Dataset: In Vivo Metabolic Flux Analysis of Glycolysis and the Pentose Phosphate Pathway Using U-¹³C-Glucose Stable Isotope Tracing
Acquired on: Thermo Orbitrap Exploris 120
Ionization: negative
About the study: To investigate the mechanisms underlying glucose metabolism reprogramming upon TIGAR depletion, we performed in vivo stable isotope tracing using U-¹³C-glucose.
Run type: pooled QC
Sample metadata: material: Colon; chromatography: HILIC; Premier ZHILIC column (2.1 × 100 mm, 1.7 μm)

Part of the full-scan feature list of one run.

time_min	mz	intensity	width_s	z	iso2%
5.04	533.090	1.0e5	4	1	-
5.04	976.071	8.7e4	3	1	-
5.04	722.310	8.5e4	5	-	-
5.04	661.117	7.9e4	2	1	-
5.04	786.100	7.2e4	4	-	-
5.04	745.042	6.7e4	4	1	-
5.04	528.170	6.4e4	4	-	-
5.04	523.977	5.8e4	5	-	-
5.04	759.037	5.8e4	2	-	-
5.04	549.019	5.7e4	3	-	-
5.04	438.166	5.7e4	3	1	-
5.04	737.122	5.4e4	3	-	-
5.04	995.031	5.3e4	3	1	-
5.04	562.007	5.2e4	4	1	-
5.04	521.000	5.0e4	4	-	-
5.04	601.963	4.7e4	4	-	-
5.04	779.978	4.3e4	4	1	-
5.04	543.114	4.2e4	4	-	-
5.04	611.037	4.1e4	3	-	-
5.04	770.128	4.0e4	4	-	-
5.04	542.939	3.9e4	4	-	-
5.04	744.044	3.8e4	4	-	-
5.04	457.030	3.6e4	2	-	-
5.04	778.980	3.5e4	4	-	-
5.04	524.976	3.4e4	4	1	-
5.04	480.065	3.0e4	3	-	-
5.05	723.060	3.0e5	4	1	9
5.05	941.136	2.1e5	3	1	13
5.05	925.161	1.6e5	3	1	-
5.05	972.053	1.4e5	3	-	-
5.05	973.050	1.4e5	3	1	-
5.05	757.995	1.3e5	4	1	-
5.05	739.034	1.2e5	4	1	19
5.05	756.997	1.1e5	4	-	-
5.05	935.127	1.0e5	3	1	-
5.05	442.207	9.4e4	14	1	-
5.05	957.106	8.5e4	3	1	85
5.05	738.035	7.2e4	4	-	-
5.05	504.263	6.3e4	5	1	-
5.05	424.969	5.9e4	3	-	-
5.05	730.055	5.9e4	2	-	-
5.05	994.035	5.1e4	3	-	-
5.05	522.979	5.0e4	4	-	-
5.05	971.056	4.7e4	3	-	-
5.05	471.151	4.5e4	3	-	-
5.05	706.070	4.1e4	2	-	-
5.05	489.016	3.7e4	2	-	-
5.05	793.108	3.7e4	3	-	-
5.05	426.037	3.6e4	4	-	-
5.05	527.072	3.6e4	4	-	-
5.05	583.997	3.4e4	4	1	-
5.05	1011.009	3.2e4	2	-	-
5.05	755.998	3.2e4	3	-	-
5.05	583.000	3.2e4	4	-	-
5.05	821.036	3.0e4	3	1	-
5.06	682.115	3.4e5	3	1	14
5.06	915.135	2.7e5	2	1	52
5.06	953.091	2.6e5	3	-	-
5.06	722.062	1.7e5	3	-	-
5.06	641.090	1.5e5	5	1	-
5.06	720.071	1.0e5	4	1	-
5.06	975.068	6.3e4	3	-	-
5.06	668.128	5.7e4	3	-	-
5.06	944.312	4.8e4	4	1	-
5.06	541.941	4.5e4	4	-	-
5.06	957.188	4.2e4	3	1	-
5.06	735.282	3.8e4	2	-	-
5.06	798.056	3.6e4	3	-	-
5.06	633.148	3.4e4	2	-	-
5.06	520.225	3.4e4	3	1	-
5.06	418.092	1.8e5	3	1	-
5.06	407.096	1.5e5	3	1	-
5.06	630.200	7.6e4	3	1	-
5.06	502.186	6.6e4	4	-	-
5.06	572.233	5.1e4	2	1	-
5.06	602.961	4.8e4	4	-	-
5.06	551.011	3.4e4	3	-	-
5.06	1009.025	3.1e4	3	-	-
5.07	441.203	3.6e5	43	-	-
5.07	435.173	2.8e5	3	1	-
5.07	560.093	2.5e5	2	1	9
5.07	539.149	2.1e5	2	1	-
5.07	811.122	2.0e5	2	1	-
5.07	775.149	1.9e5	2	1	11
5.07	559.095	1.5e5	3	-	-
5.07	774.151	1.5e5	2	-	-
5.07	876.309	1.4e5	4	1	-
5.07	650.228	1.1e5	2	1	-
5.07	503.175	8.4e4	2	-	-
5.07	1011.187	7.6e4	2	1	-
5.07	796.133	7.2e4	2	-	-
5.07	810.124	6.7e4	2	-	-
5.07	740.213	6.3e4	2	-	-
5.07	756.187	5.4e4	2	-	-
5.07	617.209	4.7e4	2	-	-
5.07	762.192	4.6e4	2	-	-
5.07	813.104	4.6e4	2	-	-
5.07	802.073	4.4e4	4	-	-
5.07	477.148	3.8e4	2	-	-
5.07	615.092	3.6e4	4	-	-
5.07	819.288	3.5e4	4	1	-
5.07	521.138	3.5e4	3	-	-
5.07	1046.123	3.4e4	2	-	-
5.07	723.313	3.4e4	5	-	-
5.07	508.108	3.3e4	3	-	-
5.07	542.290	3.3e4	5	1	-
5.07	690.067	3.2e4	3	-	-
5.07	1033.169	3.0e4	2	-	-
5.08	597.191	3.5e5	3	1	-
5.08	525.158	2.3e5	2	1	-
5.08	702.221	1.6e5	3	1	-
5.08	848.280	1.5e5	2	1	-
5.08	561.131	1.3e5	2	1	-
5.08	797.131	1.1e5	2	1	-
5.08	541.132	8.9e4	2	1	-
5.08	446.928	7.0e4	3	-	-
5.08	462.174	6.5e4	4	-	-
5.08	743.249	6.5e4	4	1	-
5.08	946.327	6.0e4	4	-	-
5.08	548.293	5.9e4	3	1	-
5.08	473.069	5.8e4	4	-	-
5.08	778.169	5.1e4	2	-	-
5.08	577.105	5.1e4	3	-	-
5.08	457.101	5.0e4	5	1	-
5.08	893.311	4.7e4	2	-	-
5.08	493.144	4.6e4	2	-	-
5.08	547.140	4.5e4	2	-	-
5.08	726.304	4.0e4	3	1	39
5.08	563.114	3.9e4	2	-	-
5.08	582.075	3.7e4	2	-	-
5.08	776.190	3.3e4	2	-	-
5.08	480.093	3.0e4	3	-	-
5.09	735.232	1.3e5	3	1	22
5.09	864.262	6.8e4	2	1	-
5.09	809.342	6.7e4	4	1	-
5.09	790.172	6.1e4	3	1	-
5.09	708.293	4.9e4	4	-	-
5.09	696.294	3.8e4	2	-	-
5.09	580.165	3.2e4	2	-	-
5.10	672.236	3.4e5	4	1	12
5.10	708.213	1.7e5	3	1	-
5.10	445.131	7.4e4	3	1	-
5.11	418.112	1.2e5	3	1	30
5.12	655.151	1.3e5	3	1	8
5.13	411.935	4.9e4	5	-	-
5.13	481.983	3.4e4	5	1	-
5.15	412.933	4.0e4	5	-	-
5.15	399.979	3.4e4	5	-	-
5.17	421.066	8.2e4	2	1	-
5.17	482.953	5.7e4	1	-	-
5.17	401.948	4.9e4	2	-	-
5.17	501.915	4.2e4	2	1	-
5.17	465.981	4.0e4	2	-	-
5.17	500.917	3.6e4	2	-	-
5.17	711.167	3.4e4	2	-	-
5.17	448.019	3.3e4	1	-	-
5.18	714.042	1.3e5	2	1	-
5.18	721.035	1.2e5	2	1	-
5.18	399.952	1.1e5	2	-	-
5.18	400.950	1.1e5	2	-	-
5.18	730.017	1.0e5	2	1	-
5.18	748.978	9.9e4	2	1	-
5.18	480.093	9.4e4	2	-	-
5.18	747.980	9.1e4	2	-	-
5.18	679.105	7.7e4	2	-	-
5.18	418.914	7.4e4	2	-	-
5.18	479.933	6.8e4	2	1	-
5.18	769.961	6.8e4	1	1	70
5.18	713.042	6.6e4	2	-	-
5.18	785.937	6.5e4	1	-	-
5.18	708.294	6.4e4	2	1	-
5.18	466.979	6.2e4	1	-	-
5.18	478.935	5.8e4	2	-	-
5.18	786.935	5.6e4	1	-	-
5.18	764.950	5.4e4	2	-	-
5.18	713.292	4.2e4	2	-	-
5.18	419.912	4.1e4	1	-	-
5.18	625.257	3.9e4	3	-	-
5.18	417.916	3.6e4	1	-	-
5.18	410.049	3.5e4	1	-	-
5.19	657.123	3.6e5	2	1	-
5.19	691.061	3.3e5	2	-	-
5.19	708.034	2.8e5	2	1	-
5.19	686.099	2.6e5	3	1	-
5.19	1033.080	2.3e5	2	-	-
5.19	673.098	2.1e5	1	1	-
5.19	726.995	2.0e5	2	1	25
5.19	964.206	1.9e5	2	1	-
5.19	1037.095	1.8e5	2	1	-
5.19	725.997	1.8e5	2	-	-
5.19	707.035	1.6e5	2	-	-
5.19	702.073	1.4e5	3	1	-
5.19	1022.123	1.2e5	2	-	-
5.19	1020.124	1.2e5	1	-	-
5.19	725.000	9.6e4	2	-	-
5.19	596.138	7.5e4	4	1	-
5.19	986.188	7.1e4	1	-	-
5.19	689.070	6.2e4	2	-	-
5.19	612.112	4.3e4	2	-	-
5.19	404.044	4.0e4	3	-	-
